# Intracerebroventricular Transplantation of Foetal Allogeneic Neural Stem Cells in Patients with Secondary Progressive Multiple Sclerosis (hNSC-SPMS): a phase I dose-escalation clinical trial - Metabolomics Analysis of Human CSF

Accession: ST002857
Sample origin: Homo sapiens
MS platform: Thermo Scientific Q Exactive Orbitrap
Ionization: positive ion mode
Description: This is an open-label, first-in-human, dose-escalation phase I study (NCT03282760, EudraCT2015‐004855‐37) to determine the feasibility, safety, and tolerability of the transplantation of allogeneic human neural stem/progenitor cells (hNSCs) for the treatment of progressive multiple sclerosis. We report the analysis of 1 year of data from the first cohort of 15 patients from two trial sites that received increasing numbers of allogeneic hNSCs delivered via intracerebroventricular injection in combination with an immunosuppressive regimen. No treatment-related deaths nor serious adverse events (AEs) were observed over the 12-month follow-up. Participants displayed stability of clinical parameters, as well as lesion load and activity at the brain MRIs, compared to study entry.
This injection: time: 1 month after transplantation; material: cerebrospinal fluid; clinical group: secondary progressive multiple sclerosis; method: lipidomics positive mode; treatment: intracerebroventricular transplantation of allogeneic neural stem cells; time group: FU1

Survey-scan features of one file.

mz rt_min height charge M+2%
824.7698 3.68 1.1e5 1 -
850.7854 3.68 4.2e4 1 -
470.0903 3.68 1.7e4 - -
902.8164 3.70 5.4e4 - -
838.7855 3.70 4.6e4 - -
876.8007 3.70 4.0e4 - -
559.4939 3.70 3.1e4 - -
316.9204 3.70 2.6e4 - -
351.0015 3.70 2.2e4 - -
523.1884 3.70 1.7e4 - -
297.2425 3.70 1.7e4 - -
167.1180 3.70 1.7e4 - -
268.9985 3.72 2.0e5 - -
284.9724 3.72 1.8e5 - -
130.1592 3.72 1.5e5 - -
310.3105 3.72 9.8e4 1 -
968.7700 3.72 6.8e4 1 -
202.9694 3.72 6.5e4 - -
852.8011 3.72 5.7e4 - -
218.9434 3.72 4.1e4 - -
762.4571 3.72 2.1e4 - -
437.2272 3.72 1.8e4 - -
498.2488 3.72 1.8e4 - -
257.2668 3.74 2.2e5 1 -
285.2982 3.74 1.7e5 1 -
972.8988 3.74 6.8e4 - -
312.3261 3.74 3.2e4 - -
467.2433 3.74 3.0e4 - -
383.2217 3.74 2.7e4 - -
171.1379 3.77 1.5e4 - -
148.1332 3.79 1.6e4 - -
210.1016 3.79 1.3e4 - -
937.8609 3.81 9.6e4 1 41
973.9012 3.81 5.8e4 1 -
575.3198 3.81 3.0e4 - -
432.2371 3.81 1.7e4 - -
136.7348 3.81 1.1e4 - -
208.1334 3.83 1.6e4 - -
1116.9961 3.85 2.4e4 - -
420.3194 3.85 1.3e4 - -
203.0627 3.85 1.3e4 - -
202.1802 3.87 2.6e4 - -
206.1751 3.87 1.2e4 - -
316.3211 3.90 4.5e4 - -
174.1490 3.90 2.3e4 - -
279.2319 3.90 1.6e4 - -
574.3165 3.92 7.3e4 - -
394.1797 3.92 5.4e4 - -
412.1885 3.92 5.3e4 - -
340.3485 3.92 4.6e4 - -
227.0833 3.92 2.3e4 - -
457.1991 3.92 2.3e4 - -
721.4133 3.92 2.3e4 - -
430.2437 3.92 1.8e4 - -
136.1122 3.92 1.7e4 - -
776.9908 3.92 1.6e4 - -
277.1686 3.92 1.6e4 - -
401.1591 3.92 1.5e4 - -
1286.1872 3.92 1.5e4 - -
136.0838 3.92 1.5e4 - -
762.4573 3.94 1.9e4 - -
528.3228 3.96 1.9e4 - -
669.2214 3.96 1.4e4 - -
288.0660 3.96 1.4e4 - -
300.1675 4.01 1.6e4 - -
604.3266 4.03 1.4e4 - -
401.1960 4.05 1.7e4 - -
634.4532 4.05 1.3e4 - -
144.1384 4.07 1.6e4 - -
208.1333 4.07 1.5e4 - -
661.3578 4.09 3.3e4 - -
344.3524 4.09 2.0e4 - -
679.3671 4.09 1.8e4 - -
413.1918 4.09 1.5e4 - -
794.4468 4.11 2.0e4 - -
214.1438 4.11 1.2e4 - -
205.0038 4.14 4.2e4 - -
367.3766 4.14 1.9e4 - -
285.1541 4.14 1.4e4 - -
448.2694 4.16 1.1e5 - -
156.1578 4.16 3.4e4 - -
245.1859 4.16 2.1e4 - -
396.1751 4.16 1.9e4 - -
343.2954 4.16 1.7e4 - -
201.0720 4.18 2.5e4 - -
703.4066 4.20 1.6e4 - -
449.2731 4.24 3.3e4 - -
431.2430 4.27 1.3e5 1 -
204.1165 4.27 2.8e4 - -
479.1856 4.27 1.9e4 - -
203.0627 4.27 1.9e4 - -
438.2757 4.29 5.0e4 - -
413.2323 4.29 4.6e4 - -
547.2249 4.29 2.4e4 - -
378.2180 4.31 8.2e4 - -
437.1387 4.31 4.0e4 - -
419.2069 4.31 2.4e4 - -
238.1055 4.31 2.4e4 - -
417.1284 4.31 2.4e4 - -
265.1244 4.31 2.2e4 - -
594.1583 4.31 2.0e4 - -
519.3435 4.31 1.5e4 - -
204.0902 4.33 5.4e4 - -
220.1030 4.33 5.2e4 - -
417.1307 4.33 2.3e4 - -
319.0553 4.33 1.9e4 - -
184.1890 4.35 8.2e4 - -
264.1476 4.35 5.2e4 - -
570.4576 4.35 2.5e4 - -
552.2086 4.35 2.3e4 - -
498.2490 4.35 1.8e4 - -
590.4265 4.35 1.8e4 - -
252.1674 4.37 5.9e4 - -
243.1190 4.37 4.9e4 - -
290.2690 4.37 4.5e4 - -
230.2480 4.37 4.1e4 - -
538.3165 4.37 3.3e4 - -
764.1778 4.37 2.1e4 - -
205.0671 4.37 2.1e4 - -
263.1520 4.40 4.4e4 - -
457.1529 4.40 2.7e4 - -
199.1442 4.40 1.9e4 - -
480.3229 4.42 4.1e4 - -
444.1504 4.42 2.7e4 - -
216.9814 4.42 1.9e4 - -
167.1180 4.42 1.9e4 - -
372.3193 4.42 1.8e4 - -
549.2348 4.44 1.9e4 - -
198.2047 4.46 1.2e5 - -
441.1757 4.46 5.0e4 1 -
477.1890 4.46 4.3e4 - -
204.1165 4.46 2.7e4 - -
237.0408 4.46 2.5e4 - -
424.3634 4.46 2.2e4 - -
479.2847 4.46 2.0e4 - -
220.1394 4.46 1.9e4 - -
421.2502 4.46 1.8e4 - -
266.1196 4.48 3.1e4 - -
526.2820 4.48 3.0e4 - -
520.1856 4.48 2.4e4 - -
170.1652 4.48 2.2e4 - -
186.1126 4.48 1.9e4 - -
467.2623 4.50 1.5e5 - -
297.2426 4.50 2.3e4 - -
614.4836 4.50 2.3e4 - -
171.1380 4.50 2.1e4 - -
240.2323 4.50 1.7e4 - -
212.1284 4.50 1.5e4 - -
526.3165 4.53 2.4e5 1 7
420.2462 4.53 1.1e5 - -
490.3164 4.53 4.0e4 - -
702.3997 4.53 4.0e4 - -
460.1279 4.53 2.7e4 - -
248.0348 4.53 2.6e4 - -
288.0661 4.53 2.4e4 - -
218.9434 4.53 2.4e4 - -
417.1308 4.53 2.2e4 - -
227.2006 4.53 2.0e4 - -
498.2485 4.53 1.7e4 - -
169.1700 4.55 2.9e5 1 -
262.1500 4.55 2.6e5 - -
461.2898 4.55 1.5e5 1 -
141.1387 4.55 1.1e5 - -
299.1642 4.55 7.5e4 - -
274.2741 4.55 7.5e4 - -
478.2808 4.55 7.3e4 - -
360.2077 4.55 6.7e4 - -
419.2264 4.55 5.8e4 - -
228.0197 4.55 5.8e4 - -
204.0198 4.55 5.2e4 - -
430.2590 4.55 4.4e4 - -
241.1733 4.55 2.4e4 - -
198.1854 4.55 2.3e4 - -
239.1008 4.55 2.2e4 - -
590.4265 4.55 1.5e4 - -
226.1802 4.57 5.4e4 - -
502.2356 4.57 3.8e4 - -
501.2332 4.57 3.7e4 - -
450.2489 4.57 3.0e4 - -
525.1891 4.57 2.9e4 - -
734.3894 4.57 2.7e4 - -
473.2897 4.57 2.7e4 - -
415.1520 4.57 2.3e4 - -
316.9204 4.57 1.9e4 - -
401.1958 4.57 1.7e4 - -
341.1749 4.59 8.5e4 1 -
660.3529 4.59 6.6e4 - -
437.2374 4.59 4.4e4 - -
184.1698 4.59 4.3e4 - -
504.2080 4.59 4.3e4 - -
336.3262 4.59 3.4e4 - -
420.2648 4.59 3.3e4 - -
468.2651 4.59 2.9e4 - -
434.1131 4.59 2.6e4 - -
288.2533 4.59 2.2e4 - -
247.0507 4.61 2.7e5 - -
135.0805 4.61 1.4e5 - -
290.0816 4.61 1.1e5 - -
462.1609 4.61 9.9e4 - -
642.3425 4.61 7.4e4 1 -
173.0962 4.61 5.3e4 - -
170.1540 4.61 4.7e4 - -
156.1384 4.61 2.1e4 - -
148.1333 4.61 2.0e4 - -
694.9871 4.61 2.0e4 - -
431.0858 4.61 2.0e4 - -
202.1802 4.61 1.7e4 - -
271.0506 4.63 6.2e4 - -
720.4100 4.63 4.4e4 1 -
401.2322 4.63 3.6e4 - -
154.1421 4.63 3.6e4 - -
387.1804 4.63 2.3e4 - -
302.3053 4.63 2.3e4 - -
436.1448 4.66 3.3e4 - -
218.0102 4.66 2.9e4 - -
469.0925 4.66 2.5e4 - -
762.4567 4.66 2.0e4 - -
452.3946 4.66 1.9e4 - -
471.0891 4.66 1.8e4 - -
214.1438 4.66 1.6e4 - -
419.2620 4.68 2.1e5 - -
418.2225 4.68 2.1e5 - -
436.2337 4.68 1.8e5 - -
225.1962 4.68 6.9e4 - -
486.2758 4.68 5.5e4 - -
257.1683 4.68 3.6e4 - -
313.1436 4.68 2.9e4 - -
244.1908 4.68 2.8e4 - -
468.3898 4.68 2.8e4 - -
158.1541 4.68 2.6e4 - -
284.1858 4.68 2.4e4 - -
231.0684 4.68 1.8e4 - -
193.0066 4.70 4.5e4 - -
463.1628 4.70 4.2e4 - -
161.0960 4.70 3.5e4 - -
493.2586 4.70 3.2e4 - -
248.0507 4.70 2.4e4 - -
220.1696 4.70 2.1e4 - -
435.1422 4.72 9.0e4 - -
478.1385 4.72 6.2e4 - -
212.0374 4.72 3.3e4 - -
470.0902 4.72 3.0e4 - -
343.2955 4.72 2.1e4 - -
459.1865 4.74 1.4e5 1 -
475.1644 4.74 8.6e4 - -
209.2013 4.74 5.5e4 - -
278.1277 4.74 4.8e4 - -
678.3637 4.74 4.3e4 1 -
451.1196 4.74 3.9e4 - -
550.6286 4.74 3.4e4 - -
342.3368 4.74 2.6e4 - -
517.2111 4.74 2.3e4 - -
721.5065 4.74 2.0e4 - -
218.1067 4.77 2.0e5 - -
177.0437 4.77 1.9e5 - -
241.0862 4.77 1.9e5 - -
260.1537 4.77 1.7e5 - -
221.1235 4.77 1.6e5 - -
235.1220 4.77 1.4e5 - -
237.1376 4.77 1.4e5 - -
140.0020 4.77 1.4e5 - -
218.0701 4.77 1.3e5 - -
159.0329 4.77 1.3e5 - -
301.0448 4.77 1.3e5 - -
175.0644 4.77 1.2e5 - -
342.0715 4.77 1.2e5 - -
217.1114 4.77 1.2e5 - -
146.1540 4.77 1.0e5 - -
279.1845 4.77 1.0e5 - -
177.0800 4.77 9.7e4 - -
261.1551 4.77 9.7e4 - -
326.0938 4.77 9.7e4 - -
277.1689 4.77 9.6e4 - -
158.0490 4.77 9.5e4 - -
249.2539 4.77 9.1e4 - -
361.0417 4.77 8.9e4 - -
279.1119 4.77 8.8e4 - -
201.0974 4.77 8.5e4 - -
216.0911 4.77 7.9e4 - -
319.0554 4.77 7.9e4 - -
247.1140 4.77 7.6e4 - -
179.0479 4.77 7.2e4 - -
380.0729 4.77 6.4e4 - -
235.2382 4.77 6.4e4 - -
303.0778 4.77 6.1e4 - -
237.1011 4.77 6.0e4 - -
258.1381 4.77 5.9e4 - -
241.1229 4.77 5.8e4 - -
473.2650 4.77 5.5e4 - -
345.0995 4.77 5.5e4 - -
496.3402 4.77 5.4e4 - -
217.0752 4.77 5.3e4 - -
256.1843 4.77 5.1e4 - -
198.0804 4.77 5.1e4 - -
236.0726 4.77 4.8e4 - -
201.1084 4.77 4.3e4 - -
266.1448 4.77 3.9e4 - -
217.0118 4.77 3.9e4 - -
239.1261 4.77 3.7e4 - -
222.0650 4.77 3.2e4 - -
282.1226 4.77 3.2e4 - -
216.9814 4.77 2.9e4 - -
236.0427 4.77 2.7e4 - -
223.1211 4.77 2.4e4 - -
236.0124 4.77 2.4e4 - -
519.3434 4.77 2.3e4 - -
220.0280 4.79 2.7e5 - -
178.0501 4.79 2.7e5 - -
158.0113 4.79 2.3e5 - -
140.9859 4.79 2.3e5 - -
181.0286 4.79 2.3e5 - -
197.0223 4.79 2.3e5 - -
161.0145 4.79 2.0e5 - -
165.0512 4.79 1.7e5 - -
140.9959 4.79 1.7e5 - -
225.1086 4.79 1.6e5 - -
155.9956 4.79 1.6e5 - -
185.0826 4.79 1.4e5 - -
157.9748 4.79 1.4e5 - -
216.0533 4.79 1.3e5 - -
175.9855 4.79 1.3e5 - -
379.0752 4.79 1.2e5 - -
160.0169 4.79 1.2e5 - -
180.0455 4.79 1.1e5 - -
158.9726 4.79 1.1e5 - -
161.0661 4.79 1.1e5 - -
241.0362 4.79 9.9e4 - -
319.0176 4.79 9.8e4 - -
360.0441 4.79 9.2e4 - -
160.0067 4.79 9.1e4 - -
238.0613 4.79 8.6e4 - -
176.9833 4.79 8.1e4 - -
216.0281 4.79 7.9e4 - -
237.0636 4.79 7.5e4 - -
260.0810 4.79 7.5e4 - -
143.0552 4.79 7.3e4 - -
142.9914 4.79 6.8e4 - -
216.0169 4.79 5.9e4 - -
172.9758 4.79 5.7e4 - -
157.9911 4.79 5.7e4 - -
159.9702 4.79 5.7e4 - -
143.9811 4.79 5.6e4 - -
261.1812 4.79 5.4e4 - -
202.2280 4.79 5.3e4 - -
177.9810 4.79 4.9e4 - -
204.9941 4.79 4.9e4 - -
221.1600 4.79 4.4e4 - -
241.0260 4.79 3.8e4 - -
202.1290 4.79 3.6e4 - -
284.3314 4.79 2.9e4 - -
242.1239 4.79 2.5e4 - -
368.4254 4.79 2.1e4 - -
182.0225 4.81 1.7e5 - -
175.0015 4.81 1.3e5 - -
240.0280 4.81 6.8e4 - -
239.9780 4.81 5.4e4 - -
176.9969 4.81 5.3e4 - -
257.9330 4.81 5.2e4 - -
247.1667 4.83 1.3e5 1 -
280.9545 4.83 6.4e4 - -
146.1653 4.83 3.8e4 - -
154.1203 4.85 4.4e4 - -
362.9576 4.85 3.6e4 - -
277.1759 4.90 1.6e5 - -
